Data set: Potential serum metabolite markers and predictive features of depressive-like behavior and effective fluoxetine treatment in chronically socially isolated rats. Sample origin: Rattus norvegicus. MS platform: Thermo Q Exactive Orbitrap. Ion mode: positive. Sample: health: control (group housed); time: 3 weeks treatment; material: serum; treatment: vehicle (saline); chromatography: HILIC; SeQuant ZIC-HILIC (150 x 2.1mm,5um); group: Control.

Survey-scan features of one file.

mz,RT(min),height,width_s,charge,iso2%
177.102,1.70,6.9e5,13,-,-
104.070,1.70,4.8e5,13,-,-
195.112,1.70,4.0e5,16,-,-
126.018,1.70,3.4e5,16,-,-
242.085,1.70,1.9e5,20,-,-
139.050,1.76,1.4e6,10,-,-
61.040,1.76,1.0e6,29,-,-
432.279,1.76,6.9e5,10,-,-
149.107,1.76,5.2e5,13,-,-
184.096,1.76,4.9e5,10,-,-
96.044,1.76,3.5e5,10,-,-
264.114,1.76,2.0e5,13,-,-
246.133,1.76,1.8e5,13,-,-
108.044,1.81,1.8e6,10,-,-
144.982,1.81,1.3e6,26,-,-
205.133,1.81,8.5e5,13,-,-
132.102,1.81,8.4e5,36,-,-
202.107,1.81,7.8e5,10,-,-
116.070,1.81,7.4e5,39,-,-
114.091,1.81,6.7e5,13,-,-
178.089,1.81,6.3e5,10,-,-
269.095,1.81,3.7e5,10,-,-
209.043,1.81,1.4e5,13,-,-
66.034,1.81,1.3e5,99,-,-
170.096,1.81,1.2e5,16,-,-
121.076,1.81,1.0e5,13,-,-
476.305,1.86,3.5e5,13,-,-
166.049,1.86,3.4e5,13,-,-
340.084,1.86,2.2e5,13,-,-
133.076,1.86,1.1e5,20,-,-
83.052,1.86,1.1e5,55,-,-
266.112,1.86,9.6e4,16,-,-
83.040,1.86,9.4e4,55,-,-
224.171,1.86,8.9e4,16,-,-
82.042,1.86,7.2e4,20,-,-
79.041,1.86,6.3e4,43,-,-
83.080,1.86,5.8e4,33,-,-
769.208,1.92,6.1e5,13,-,-
771.206,1.92,4.2e5,13,-,-
130.065,1.92,2.7e5,29,-,-
102.055,1.92,1.5e5,13,-,-
475.334,1.97,5.6e5,13,-,-
173.128,1.97,1.4e5,16,-,-
199.107,1.97,1.1e5,23,-,-
542.842,1.97,7.7e4,36,-,-
116.056,1.97,7.6e4,26,-,-
126.091,2.03,1.1e6,13,-,-
408.203,2.03,1.1e6,10,-,-
154.077,2.03,7.5e5,16,-,-
125.010,2.03,4.4e5,16,-,-
342.335,2.03,3.5e5,22,-,-
125.107,2.03,2.7e5,13,-,-
77.038,2.03,1.4e5,32,-,-
116.007,2.03,1.3e5,26,-,-
67.054,2.03,1.0e5,26,-,-
207.047,2.08,1.2e6,22,-,-
224.065,2.08,1.1e6,19,-,-
207.049,2.08,1.1e6,19,-,-
227.078,2.08,6.9e5,29,-,-
168.080,2.08,5.5e5,32,-,-
172.088,2.08,4.7e5,26,-,-
166.035,2.08,4.5e5,26,-,-
207.044,2.08,4.1e5,29,-,-
178.041,2.08,4.0e5,26,-,-
209.043,2.08,4.0e5,19,-,-
226.062,2.08,3.4e5,26,-,-
164.074,2.08,3.3e5,9,-,-
182.036,2.08,3.1e5,26,-,-
207.041,2.08,2.6e5,19,-,-
520.331,2.08,2.3e5,16,-,-
171.080,2.08,2.0e5,29,-,-
142.065,2.08,2.0e5,22,-,-
101.037,2.08,1.9e5,19,-,-
137.014,2.08,1.7e5,26,-,-
127.007,2.08,1.7e5,29,-,-
226.118,2.08,1.7e5,35,-,-
167.038,2.08,1.6e5,22,-,-
156.080,2.08,1.3e5,32,-,-
284.330,2.08,1.2e5,95,-,-
226.042,2.08,1.2e5,29,-,-
139.031,2.08,1.0e5,26,-,-
115.050,2.08,1.0e5,29,-,-
63.022,2.08,9.9e4,32,-,-
165.005,2.08,9.9e4,22,-,-
102.045,2.08,9.2e4,29,-,-
77.037,2.08,5.8e4,29,-,-
151.031,2.13,1.7e6,22,1,34
128.062,2.13,1.7e6,26,1,-
141.010,2.13,1.4e6,22,1,24
153.069,2.13,1.3e6,22,1,-
138.994,2.13,1.2e6,22,-,-
248.083,2.13,1.2e6,22,1,28
115.054,2.13,1.1e6,22,-,-
129.070,2.13,1.1e6,26,1,9
140.026,2.13,9.4e5,29,-,-
84.057,2.13,7.1e5,52,-,-
143.085,2.13,6.8e5,22,1,-
447.158,2.13,5.8e5,26,1,56
116.062,2.13,5.3e5,26,-,-
118.065,2.13,5.1e5,32,-,-
144.093,2.13,4.5e5,29,1,-
140.991,2.13,4.5e5,19,-,-
130.077,2.13,3.6e5,22,-,-
142.023,2.13,3.2e5,26,-,-
152.026,2.13,3.0e5,35,-,-
209.045,2.13,2.8e5,22,-,-
114.010,2.13,2.7e5,22,-,-
89.038,2.13,2.0e5,16,-,-
144.057,2.13,1.8e5,35,-,-
226.105,2.13,1.7e5,26,-,-
106.065,2.13,1.4e5,19,-,-
221.128,2.13,1.4e5,13,-,-
180.039,2.13,1.4e5,29,-,-
149.015,2.13,1.3e5,19,-,-
219.173,2.13,1.3e5,16,-,-
143.073,2.13,1.2e5,35,-,-
75.022,2.13,1.0e5,29,-,-
542.823,2.13,9.4e4,39,-,-
103.053,2.13,8.8e4,36,-,-
224.098,2.18,1.0e6,32,-,-
224.101,2.18,8.0e5,26,-,-
224.062,2.18,6.6e5,19,-,-
207.065,2.18,6.3e5,26,-,-
64.016,2.18,3.8e5,65,-,-
170.081,2.18,2.1e5,19,-,-
127.053,2.18,1.8e5,22,-,-
207.025,2.18,1.5e5,22,-,-
98.999,2.18,1.5e5,19,-,-
138.010,2.18,1.4e5,26,-,-
91.053,2.18,1.1e5,19,-,-
154.023,2.18,1.1e5,36,-,-
103.041,2.18,1.1e5,19,-,-
65.038,2.18,7.3e4,26,-,-
534.144,2.24,6.2e5,13,-,-
83.068,2.29,1.3e5,16,-,-
141.102,2.35,1.4e5,32,-,-
226.143,2.35,1.3e5,13,-,-
250.093,2.40,1.4e6,10,-,-
104.107,2.40,1.0e6,16,-,-
88.039,2.40,5.6e5,119,-,-
454.209,2.40,2.9e5,10,-,-
134.081,2.40,1.6e5,10,-,-
136.061,2.40,1.6e5,26,-,-
125.071,2.40,1.4e5,10,-,-
171.149,2.40,1.4e5,46,-,-
137.059,2.40,1.3e5,10,-,-
108.081,2.40,4.6e4,33,-,-
125.107,2.40,2.4e4,33,-,-
116.070,2.46,1.0e6,88,-,-
217.118,2.46,4.9e5,17,-,-
440.193,2.46,3.3e5,10,-,-
146.081,2.46,2.8e5,17,-,-
231.133,2.46,2.8e5,13,-,-
223.144,2.46,2.3e5,13,-,-
198.076,2.46,1.9e5,37,-,-
484.220,2.46,1.8e5,10,-,-
241.154,2.46,1.6e5,13,-,-
147.091,2.46,1.4e5,13,-,-
195.076,2.46,1.2e5,10,-,-
181.079,2.46,1.1e5,13,-,-
238.107,2.46,1.0e5,10,-,-
169.097,2.46,4.9e4,13,-,-
83.041,2.46,3.5e4,23,-,-
147.983,2.46,3.1e4,27,-,-
110.060,2.51,6.5e5,13,-,-
190.016,2.51,5.1e5,13,-,-
386.135,2.51,3.3e5,43,1,-
261.144,2.51,2.6e5,13,-,-
281.149,2.51,2.5e5,13,-,-
167.073,2.51,2.2e5,13,-,-
202.107,2.51,9.3e4,13,-,-
390.149,2.51,6.7e4,17,-,-
182.985,2.51,4.8e4,30,-,-
119.089,2.51,4.7e4,37,-,-
138.091,2.51,4.0e4,30,-,-
175.107,2.51,4.0e4,13,-,-
151.096,2.51,3.8e4,30,-,-
389.135,2.51,3.2e4,17,-,-
172.096,2.51,2.9e4,23,-,-
265.147,2.51,2.4e4,23,-,-
104.107,2.57,1.4e6,23,1,-
144.982,2.57,1.1e6,24,-,-
132.102,2.57,6.9e5,27,-,-
307.074,2.57,2.5e5,13,-,-
96.044,2.57,1.4e5,13,-,-
162.076,2.57,1.2e5,27,-,-
608.384,2.57,1.1e5,13,-,-
88.112,2.57,9.2e4,33,-,-
627.533,2.57,7.4e4,40,1,-
245.112,2.57,6.3e4,13,-,-
209.091,2.57,6.2e4,24,-,-
119.060,2.57,6.1e4,10,-,-
151.075,2.57,5.6e4,13,-,-
111.055,2.57,4.2e4,37,-,-
230.247,2.57,3.6e4,33,-,-
887.558,2.57,2.7e4,30,-,-
136.112,2.57,2.6e4,20,-,-
109.071,2.57,2.6e4,27,-,-
168.123,2.57,2.4e4,23,-,-
331.986,2.63,4.2e5,13,-,-
